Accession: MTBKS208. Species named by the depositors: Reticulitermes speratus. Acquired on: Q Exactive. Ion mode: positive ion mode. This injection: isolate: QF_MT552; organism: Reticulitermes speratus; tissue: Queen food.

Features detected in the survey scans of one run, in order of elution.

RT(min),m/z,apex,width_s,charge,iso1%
15.47,548.3070,4.6e4,26,-,-
15.47,332.2793,4.3e4,63,-,-
15.51,304.2998,9.5e4,38,-,-
15.51,335.2221,6.4e4,57,-,-
15.54,237.0913,1.6e5,239,-,-
15.54,304.2768,7.8e4,176,-,-
15.54,305.2328,4.4e4,10,-,-
15.57,304.3130,7.0e4,27,-,-
15.57,350.0601,6.3e4,243,-,-
15.61,318.9434,1.0e5,30,-,-
15.61,287.8885,9.7e4,33,-,-
15.61,243.0428,7.1e4,51,-,-
15.61,304.2929,6.0e4,10,-,-
15.61,342.9674,5.1e4,25,-,-
15.65,404.8164,1.3e5,41,-,-
15.65,468.8454,7.9e4,16,-,-
15.65,262.0691,5.3e4,86,-,-
15.68,344.3163,6.4e4,10,-,-
15.71,227.0703,7.9e4,126,-,-
15.71,237.1638,5.4e4,233,-,-
15.74,352.3208,2.5e5,12,1,28
15.74,364.9865,6.5e4,21,-,-
15.78,330.3369,7.8e4,9,-,-
15.80,329.0405,5.7e4,155,-,-
15.87,390.3215,1.0e5,12,-,-
15.87,304.3074,9.0e4,23,-,-
15.90,533.3404,6.1e4,29,2,69
15.90,287.2378,5.9e4,13,-,-
15.93,332.9595,1.7e5,14,-,-
15.93,304.1925,1.2e5,29,-,-
15.93,231.1591,4.2e4,74,-,-
15.96,246.1700,4.6e4,81,-,-
16.03,321.2060,4.3e4,99,-,-
16.07,417.1930,1.4e5,10,-,-
16.07,443.2694,7.6e4,12,-,-
16.07,304.1851,6.0e4,27,-,-
16.07,486.4155,4.6e4,93,-,-
16.10,411.2067,2.4e5,10,-,-
16.10,447.2897,1.4e5,10,1,27
16.10,430.2377,1.1e5,10,-,-
16.10,456.4048,9.9e4,84,-,-
16.10,385.2436,9.7e4,10,-,-
16.10,416.1852,9.7e4,10,-,-
16.10,442.2477,8.2e4,8,-,-
16.10,460.2203,7.1e4,10,-,-
16.10,387.2321,6.3e4,8,-,-
16.10,466.2149,5.8e4,8,-,-
16.10,267.1592,4.5e4,52,-,-
16.13,401.2213,1.9e5,10,-,-
16.13,476.2436,1.2e5,14,-,-
16.13,461.2784,8.5e4,10,-,-
16.13,287.2049,7.6e4,93,-,-
16.13,583.3858,7.6e4,8,-,-
16.13,299.2581,5.0e4,16,-,-
16.13,688.2003,4.8e4,68,-,-
16.13,462.2337,4.6e4,110,-,-
16.13,418.2074,4.3e4,63,-,-
16.20,352.3208,2.1e5,12,-,-
16.20,346.9383,5.2e4,28,-,-
16.20,472.3998,4.2e4,179,-,-
16.23,372.3106,9.3e4,10,-,-
16.23,374.3629,5.2e4,8,-,-
16.23,490.3014,4.9e4,188,-,-
16.27,308.0126,4.7e4,161,-,-
16.27,490.3180,4.6e4,106,-,-
16.30,554.8694,1.5e5,18,-,-
16.30,378.9779,9.4e4,10,-,-
16.30,527.8594,7.7e4,10,-,-
16.30,746.4845,7.5e4,8,-,-
16.30,540.1620,4.2e4,50,-,-
16.34,555.8535,1.4e5,16,-,-
16.34,332.9592,1.3e5,8,-,-
16.34,223.1485,1.1e5,234,-,-
16.34,504.2808,4.6e4,124,-,-
16.34,288.2173,4.6e4,26,-,-
16.34,428.3735,4.3e4,16,-,-
16.40,387.3106,2.6e5,12,1,22
16.40,427.3031,1.6e5,10,1,25
16.40,405.3214,9.2e4,10,-,-
16.40,304.1881,9.2e4,14,-,-
16.40,313.2734,7.8e4,16,-,-
16.40,334.9594,5.7e4,141,-,-
16.40,269.0629,4.4e4,86,-,-
16.44,338.3421,7.4e4,8,-,-
16.44,437.3225,6.3e4,14,-,-
16.46,390.3129,1.3e5,10,-,-
16.46,356.3526,8.0e4,8,-,-
16.46,304.1411,4.3e4,18,-,-
16.50,400.3784,1.2e5,10,1,30
16.50,406.2073,7.2e4,66,-,-
16.54,271.9166,9.7e4,16,-,-
16.54,228.1958,7.2e4,10,-,-
16.54,244.1907,5.5e4,12,-,-
16.57,304.1997,8.3e4,12,-,-
16.57,650.4395,5.1e4,24,-,-
16.60,697.3639,1.1e5,10,-,-
16.60,343.1741,4.9e4,234,-,-
16.60,313.0278,4.3e4,67,-,-
16.60,385.2214,4.1e4,26,-,-
16.67,561.2176,6.8e4,13,-,-
16.67,533.3409,6.1e4,24,-,-
16.71,462.3001,2.2e5,10,1,25
16.71,424.2384,1.7e5,10,1,19
16.71,419.2950,1.6e5,10,1,26
16.71,383.2117,7.5e4,10,-,-
16.71,365.1889,5.7e4,9,-,-
16.71,415.2364,4.2e4,15,-,-
16.74,304.3059,9.3e4,11,-,-
16.74,356.3525,6.8e4,9,-,-
16.78,527.8589,5.9e4,16,-,-
16.78,392.9937,5.7e4,37,-,-
16.78,270.2793,4.7e4,20,-,-
16.81,573.9002,2.5e5,11,-,-
16.81,378.9778,8.4e4,11,-,-
16.81,488.2858,4.4e4,53,-,-
16.81,390.2488,4.2e4,72,-,-
16.88,357.2359,4.2e4,97,-,-
16.91,251.1433,1.0e5,195,-,-
16.91,304.2986,8.7e4,24,-,-
16.94,287.2378,5.9e4,22,-,-
16.94,397.3315,4.2e4,53,-,-
16.94,672.5258,4.1e4,9,-,-
16.97,256.2634,2.3e5,12,-,-
16.97,554.4262,1.1e5,8,-,-
17.04,238.0637,9.5e4,197,-,-
17.04,304.3130,8.1e4,57,-,-
17.04,304.1871,7.8e4,18,-,-
17.04,315.9962,5.9e4,25,-,-
17.04,349.9971,4.4e4,56,-,-
17.08,328.9150,2.2e5,13,-,-
17.08,332.9594,1.4e5,15,-,-
17.08,289.9899,1.2e5,13,-,-
17.08,312.9430,1.2e5,9,-,-
17.08,331.9740,1.1e5,11,-,-
17.08,358.9957,8.7e4,9,-,-
17.08,318.9433,7.6e4,27,-,-
17.08,404.8164,7.6e4,20,-,-
17.08,330.9153,6.6e4,17,-,-
17.08,480.3895,4.6e4,9,-,-
17.08,339.9040,4.3e4,16,-,-
17.12,628.4998,5.5e4,10,-,-
17.15,510.4001,1.6e5,8,1,25
17.15,304.1932,8.6e4,24,-,-
17.15,414.1732,5.7e4,153,-,-
17.18,488.0878,4.2e4,47,-,-
17.22,378.9779,1.3e5,8,-,-
17.22,380.0166,9.6e4,21,-,-
17.25,280.0967,1.9e5,273,-,-
17.25,676.4556,6.5e4,48,-,-
17.32,518.2904,2.8e5,12,1,37
17.32,489.2738,2.4e5,12,1,26
17.32,489.3364,1.9e5,10,1,32
17.32,504.2376,1.2e5,10,-,-
17.32,505.2453,1.1e5,14,-,-
17.32,507.2466,9.4e4,12,-,-
17.32,499.2586,8.1e4,16,-,-
17.32,294.1488,7.8e4,89,1,30
17.32,301.1264,7.7e4,232,-,-
17.32,526.2202,7.1e4,12,1,54
17.32,251.0370,6.1e4,94,-,-
17.32,244.9980,4.7e4,35,-,-
17.32,306.1902,4.4e4,631,-,-
17.35,436.3635,1.5e5,16,1,41
17.35,466.3738,1.4e5,10,-,-
17.35,473.2960,1.0e5,12,-,-
17.35,494.2097,7.1e4,14,-,-
17.35,506.2625,6.6e4,18,-,-
17.35,230.1237,6.6e4,25,-,-
17.35,366.2123,4.8e4,152,-,-
17.35,228.1958,4.3e4,31,-,-
17.45,316.0019,4.7e4,27,-,-
17.48,378.9779,1.9e5,8,-,-
17.48,359.9470,1.5e5,8,-,-
17.48,393.0656,1.3e5,8,-,-
17.48,377.0185,1.0e5,10,-,-
17.48,392.9938,6.9e4,8,-,-
17.48,359.9935,5.1e4,49,-,-
17.48,239.1277,4.5e4,39,-,-
17.51,540.4467,1.3e5,12,-,-
17.51,287.2049,7.0e4,57,-,-
17.54,304.1937,1.1e5,30,-,-
17.54,458.3843,5.6e4,158,-,-
17.54,508.3122,4.5e4,47,-,-
17.57,304.1992,9.6e4,23,-,-
17.57,444.4049,8.3e4,85,-,-
17.57,304.2932,6.0e4,42,-,-
17.57,379.2155,4.9e4,40,-,-
17.57,332.2792,4.7e4,24,-,-
17.57,380.9487,4.4e4,60,-,-
17.57,300.0245,4.3e4,143,-,-
17.61,371.1009,1.1e5,14,-,-
17.61,285.1541,6.4e4,266,-,-
17.61,469.2850,6.3e4,9,-,-
17.64,304.3071,1.1e5,14,-,-
17.64,304.1848,5.5e4,14,-,-
17.64,486.4156,4.2e4,43,-,-
17.64,432.2232,4.2e4,96,-,-
17.67,383.3521,6.6e4,102,-,-
17.71,496.4209,1.7e5,11,-,-
17.71,483.2242,9.7e4,15,-,-
17.71,485.2794,6.1e4,15,-,-
17.71,287.2375,5.8e4,58,-,-
17.71,468.1574,5.5e4,13,-,-
17.75,729.5371,2.0e5,11,1,57
17.75,378.9778,1.9e5,15,-,-
17.75,590.1836,1.9e5,13,-,-
17.75,435.2049,1.4e5,11,-,-
17.75,471.2276,1.4e5,13,-,-
17.75,364.3575,1.1e5,13,-,-
17.75,373.9629,1.1e5,9,-,-
17.75,762.5050,1.0e5,11,-,-
17.75,649.2339,9.7e4,13,-,-
17.75,423.2279,9.2e4,15,-,-
17.75,707.5016,8.8e4,11,-,-
17.75,532.2709,8.7e4,15,-,-
17.75,844.4313,7.3e4,11,-,-
17.75,429.2129,6.9e4,9,-,-
17.75,459.3167,5.8e4,15,-,-
17.75,486.2655,5.7e4,15,-,-
17.75,454.2648,5.5e4,39,-,-
17.75,513.2399,4.7e4,13,-,-
17.75,337.2921,4.5e4,13,-,-
17.78,401.2473,2.5e5,15,1,30
17.78,736.4549,1.9e5,11,1,37
17.78,472.2129,1.4e5,13,1,46
17.78,378.3212,1.4e5,11,-,-
17.78,480.2296,1.2e5,15,1,34
17.78,476.2314,8.6e4,13,-,-
17.78,504.3119,6.4e4,15,-,-
17.78,251.1277,4.7e4,34,-,-
17.78,356.2792,4.7e4,22,-,-
17.78,404.2645,4.4e4,45,-,-
17.82,475.2944,1.9e5,15,-,-
17.82,456.2634,1.4e5,15,-,-
17.82,452.1838,1.1e5,19,-,-
17.82,511.2885,1.1e5,15,-,-
17.82,574.2111,8.8e4,17,-,-
17.82,542.2209,7.0e4,15,-,-
17.82,461.1991,4.6e4,13,-,-
17.82,435.3064,4.4e4,13,-,-
17.82,474.2701,4.2e4,156,-,-
17.82,438.2701,4.2e4,152,-,-
17.82,372.3103,4.2e4,31,-,-
17.85,270.2792,4.6e4,12,-,-
17.89,304.1889,8.1e4,27,-,-
17.89,446.3841,4.9e4,15,-,-
17.92,301.1264,7.3e4,27,-,-
17.92,336.0079,6.9e4,29,-,-
17.92,402.2126,4.6e4,42,-,-
17.95,452.3948,2.3e5,8,-,-
17.95,304.3032,7.7e4,19,-,-
17.95,259.0788,6.9e4,25,-,-
17.95,304.3123,6.6e4,33,-,-
17.95,345.0181,5.6e4,23,-,-
17.95,302.9720,5.5e4,23,-,-
17.95,334.2954,4.3e4,8,-,-
17.98,400.3785,6.5e4,65,-,-
17.98,269.0630,4.3e4,13,-,-
18.02,328.9151,1.1e5,14,-,-
18.02,332.9601,9.7e4,8,-,-
18.02,331.9736,8.8e4,13,-,-
18.02,312.9428,8.0e4,13,-,-
18.02,358.9955,6.3e4,8,-,-
18.02,336.9091,5.6e4,8,-,-
18.02,271.9165,5.4e4,21,-,-
18.02,247.9433,4.5e4,14,-,-
18.02,234.9469,4.2e4,12,-,-
18.06,329.0405,5.5e4,21,-,-
18.09,524.3714,1.5e5,11,1,27
18.09,349.9972,4.5e4,19,-,-
18.09,308.0125,4.3e4,25,-,-
18.12,220.0393,1.3e5,25,-,-
18.12,414.1732,5.0e4,25,-,-
18.12,315.1798,4.2e4,38,-,-
18.14,246.1014,1.1e5,29,-,-
18.14,330.9659,8.0e4,25,-,-
18.14,659.2717,5.6e4,41,-,-
18.14,548.3073,5.3e4,21,-,-
18.14,253.1435,4.1e4,13,-,-
18.14,313.0278,4.1e4,15,-,-
18.17,391.3413,4.9e4,9,-,-
18.17,287.0740,4.5e4,23,-,-
18.20,408.3683,2.4e5,9,-,-
18.20,488.3162,2.2e5,8,-,-
18.20,445.3103,1.4e5,8,-,-
18.20,428.2586,1.1e5,8,-,-
18.20,409.2272,1.1e5,9,-,-
18.20,457.1583,1.0e5,31,-,-
18.20,304.1874,8.7e4,12,-,-
18.20,450.2542,8.2e4,9,-,-
18.20,587.2326,6.1e4,8,-,-
18.20,350.1794,6.1e4,16,-,-
18.20,251.0370,5.5e4,23,-,-
18.24,533.3405,5.6e4,32,2,53
18.24,343.1740,5.1e4,29,-,-
18.24,457.2848,4.8e4,8,-,-
18.24,500.4312,4.4e4,55,-,-
18.27,475.2945,2.2e5,8,-,-
18.27,480.2299,1.8e5,8,-,-
18.27,380.3524,1.6e5,12,1,29
18.27,456.2631,1.3e5,10,-,-
18.31,426.2267,1.6e5,12,-,-
18.31,336.2012,1.2e5,98,-,-
18.31,514.4471,5.1e4,35,-,-
18.31,394.2071,4.3e4,141,-,-
18.34,475.2396,1.7e5,18,-,-
18.34,430.2130,1.3e5,18,-,-
18.34,493.2669,6.3e4,20,-,-
18.34,450.2342,5.8e4,20,-,-
18.38,880.1154,2.4e5,14,2,144
18.38,688.0235,2.3e5,12,-,-
18.38,462.2071,1.8e5,12,-,-
18.38,761.4885,1.4e5,20,-,-
18.38,881.6187,1.1e5,8,-,-
18.38,362.2173,1.0e5,119,-,-
18.38,752.4517,9.8e4,18,-,-
18.38,467.2336,7.7e4,24,-,-
18.38,462.2702,7.2e4,20,-,-
18.38,474.4153,6.4e4,24,-,-
18.41,750.4501,2.2e5,20,-,-
18.41,864.1399,1.3e5,12,2,146
18.41,511.8296,1.1e5,16,-,-
18.41,331.2679,1.1e5,12,-,-
18.41,452.2492,1.0e5,64,-,-
18.41,435.2047,9.5e4,20,-,-
18.41,476.2853,8.3e4,22,-,-
18.41,287.1857,8.0e4,57,-,-
18.41,396.2229,7.1e4,20,-,-
18.41,879.6144,7.0e4,12,-,-
18.41,532.3117,5.7e4,10,-,-
18.41,522.2912,5.3e4,40,-,-
18.41,302.1964,4.5e4,14,-,-
18.44,712.4777,2.8e5,20,1,62
18.44,364.3419,2.6e5,10,-,-
18.44,522.8846,2.1e5,10,-,-
18.44,476.2313,2.0e5,22,-,-
18.44,445.7900,1.9e5,26,-,-
18.44,486.2646,1.9e5,22,1,26
18.44,304.1934,1.5e5,16,-,-
18.44,304.3085,1.5e5,30,-,-
18.44,718.9757,1.2e5,10,-,-
18.44,649.1974,1.2e5,16,-,-
18.44,298.2739,1.2e5,12,-,-
18.44,685.5779,1.1e5,12,-,-
18.44,1143.6656,1.0e5,16,1,84
18.44,271.2633,1.0e5,12,-,-
18.44,684.5282,9.9e4,12,-,-
18.44,347.3159,9.5e4,8,-,-
18.44,364.1966,8.9e4,22,-,-
18.44,440.4102,8.7e4,58,-,-
18.44,755.4555,8.5e4,14,-,-
18.44,1114.7148,7.0e4,14,-,-
18.44,334.2221,6.7e4,53,-,-
18.44,884.6130,5.9e4,14,-,-
18.44,357.2357,5.7e4,22,-,-
18.44,476.2484,5.4e4,31,-,-
18.44,624.2364,5.3e4,91,-,-
18.44,533.2723,4.6e4,16,-,-
18.44,634.4093,4.5e4,56,-,-
18.47,1044.7514,2.6e5,16,1,90
18.47,845.6747,2.4e5,12,2,129
18.47,763.4835,2.3e5,18,1,47
18.47,692.5167,1.9e5,8,-,-
18.47,704.5853,1.6e5,16,1,49
18.47,304.2717,1.6e5,75,-,-
18.47,699.0025,1.5e5,12,2,136
18.47,491.2266,1.2e5,18,-,-
18.47,716.9791,9.9e4,12,-,-
18.47,881.1175,9.1e4,14,-,-
18.47,379.2490,7.9e4,29,-,-
18.47,287.2379,7.7e4,41,-,-
18.47,524.3070,7.0e4,30,-,-
18.47,362.1809,6.8e4,31,-,-
18.47,388.3424,6.7e4,22,-,-
18.47,227.2005,4.9e4,32,-,-
18.47,237.1487,4.9e4,16,-,-
18.47,374.3072,4.6e4,20,-,-
18.47,388.2328,4.5e4,138,-,-
18.47,416.3371,4.2e4,18,-,-
18.50,433.2095,1.7e5,22,1,38
18.50,337.2923,1.4e5,22,-,-
18.50,751.4548,1.4e5,20,-,-
18.50,872.1291,1.3e5,16,2,117
18.50,760.4888,1.2e5,16,-,-
18.50,812.4418,1.1e5,22,1,76
18.50,735.4855,1.1e5,18,-,-
18.50,608.3857,1.1e5,142,-,-
18.50,797.4770,1.0e5,16,-,-
18.50,753.4560,9.9e4,18,-,-
18.50,468.3046,9.3e4,20,-,-
18.50,466.2651,8.3e4,43,-,-
18.50,303.2175,6.9e4,70,-,-
18.50,292.1752,6.8e4,31,-,-
18.50,422.2386,6.7e4,47,-,-
18.50,510.2911,6.3e4,22,-,-
18.50,327.0778,6.2e4,144,-,-
18.50,374.2903,5.7e4,12,-,-
18.50,460.2541,4.5e4,67,-,-
18.50,225.1023,4.5e4,301,-,-
18.50,390.2487,4.3e4,52,-,-
